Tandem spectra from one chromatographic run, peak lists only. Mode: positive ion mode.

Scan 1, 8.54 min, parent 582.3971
(582.4020,100) (563.3969,10) (369.2634,9) (273.1659,10) (256.1526,14) (251.2014,10) (233.1641,16) (173.1536,20) (117.0972,9) (115.1114,20)

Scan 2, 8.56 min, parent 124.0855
(124.0873,100) (92.9505,13)

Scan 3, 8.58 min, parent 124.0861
(124.0867,100) (81.0612,10)

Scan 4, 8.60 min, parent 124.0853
(124.0870,100) (124.0619,20) (124.0565,21) (124.0355,11) (123.0891,13)

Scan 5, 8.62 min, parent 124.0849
(124.0871,100) (93.9593,14) (89.8643,7)

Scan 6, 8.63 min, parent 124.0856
(124.0867,100) (123.9618,7) (123.1074,13) (123.0899,12)

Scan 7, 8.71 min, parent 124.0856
(124.0859,100) (84.0577,8)

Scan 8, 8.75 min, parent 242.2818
(242.2842,100) (115.9640,15)

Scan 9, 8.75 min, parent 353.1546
(353.1562,100) (351.2365,16) (330.0149,16) (216.9557,20) (175.1312,14) (165.0907,13) (163.0551,13) (118.0969,15) (82.9604,13) (80.9467,19)

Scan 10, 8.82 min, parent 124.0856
(124.1631,4) (124.0855,100) (124.0365,17) (123.0916,18)

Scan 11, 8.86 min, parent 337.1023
(337.1063,100) (335.2226,9) (335.1643,10) (322.1569,11) (315.9390,11) (296.1495,8) (295.2386,20) (242.8501,11) (162.9124,12)

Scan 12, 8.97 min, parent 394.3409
(394.3465,100) (324.2555,15) (322.2527,29) (294.0324,10) (281.2258,14) (277.1397,13) (267.1364,13) (208.9583,14) (174.9811,12) (133.0995,16)

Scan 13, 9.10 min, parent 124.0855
(124.0865,100) (89.0375,6)

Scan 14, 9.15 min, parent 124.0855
(124.0854,100) (124.0408,7) (123.9632,7) (123.0884,11)

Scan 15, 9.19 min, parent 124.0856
(124.0867,100) (83.0547,9)

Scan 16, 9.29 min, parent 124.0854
(124.0857,100) (124.0361,11) (123.9636,6) (123.0941,16)

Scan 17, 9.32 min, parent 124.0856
(124.0863,100) (118.8770,5)

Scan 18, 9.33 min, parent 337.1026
(337.1040,100) (333.1581,7) (317.1399,11) (188.9171,11) (80.9447,10)

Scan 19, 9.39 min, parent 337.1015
(337.1052,100) (328.8975,10) (319.2823,10) (310.9220,10) (275.1569,10) (271.0234,9)

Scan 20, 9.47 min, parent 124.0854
(124.0865,100) (124.0559,13) (123.9658,7) (123.9458,6) (123.0918,20)

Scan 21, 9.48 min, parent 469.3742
(469.3797,100) (427.2978,16) (424.9093,17) (402.0999,14) (305.1168,14) (300.7944,13) (287.1644,20) (205.0414,16) (182.8842,24) (90.9776,22)

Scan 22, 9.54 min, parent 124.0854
(124.1133,10) (124.0857,100) (124.0405,8) (123.0894,24)

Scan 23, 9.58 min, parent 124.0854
(124.0876,100) (107.0596,9)

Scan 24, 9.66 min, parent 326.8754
(325.2352,23) (325.1059,18) (310.2381,22) (279.8982,26) (268.1497,18) (179.1414,32) (158.9650,29) (158.0138,25) (133.9763,15) (90.9761,100)

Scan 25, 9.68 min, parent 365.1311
(349.3263,64) (349.2072,100) (331.1954,58) (247.0990,73) (226.9567,67) (198.8749,61) (196.8608,64) (180.0943,70) (163.0780,85) (163.0094,91)

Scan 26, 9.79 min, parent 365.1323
(365.1353,100) (363.2265,20) (309.1274,14) (295.0511,17) (282.1686,19) (198.9340,12) (198.8610,12) (184.8775,11) (163.0069,16) (129.9864,15)

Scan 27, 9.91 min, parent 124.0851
(124.0869,100) (83.0622,6)

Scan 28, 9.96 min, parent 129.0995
(129.1033,100) (88.1117,32) (88.0911,55) (88.0750,91) (87.0977,59) (86.0600,36) (85.0413,48)

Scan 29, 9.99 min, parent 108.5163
(99.0912,25) (98.0126,100) (97.0088,33) (90.9476,29) (89.9608,34) (89.0084,63) (87.0030,44)

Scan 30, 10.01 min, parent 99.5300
(97.9506,6) (97.0278,26) (97.0077,21) (96.0110,13) (91.0216,11) (88.0254,100) (88.0033,14) (82.0208,10) (79.0233,14) (74.9385,10)

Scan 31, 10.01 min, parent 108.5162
(99.0198,54) (91.0235,46) (90.9466,73) (89.0037,100)

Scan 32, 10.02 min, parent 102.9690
(102.9700,56) (97.0273,27) (84.9603,100) (79.0198,41) (74.9402,24)

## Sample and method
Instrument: maXis
Method: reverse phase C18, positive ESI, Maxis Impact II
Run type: blank
Title: Lululemon clothes study
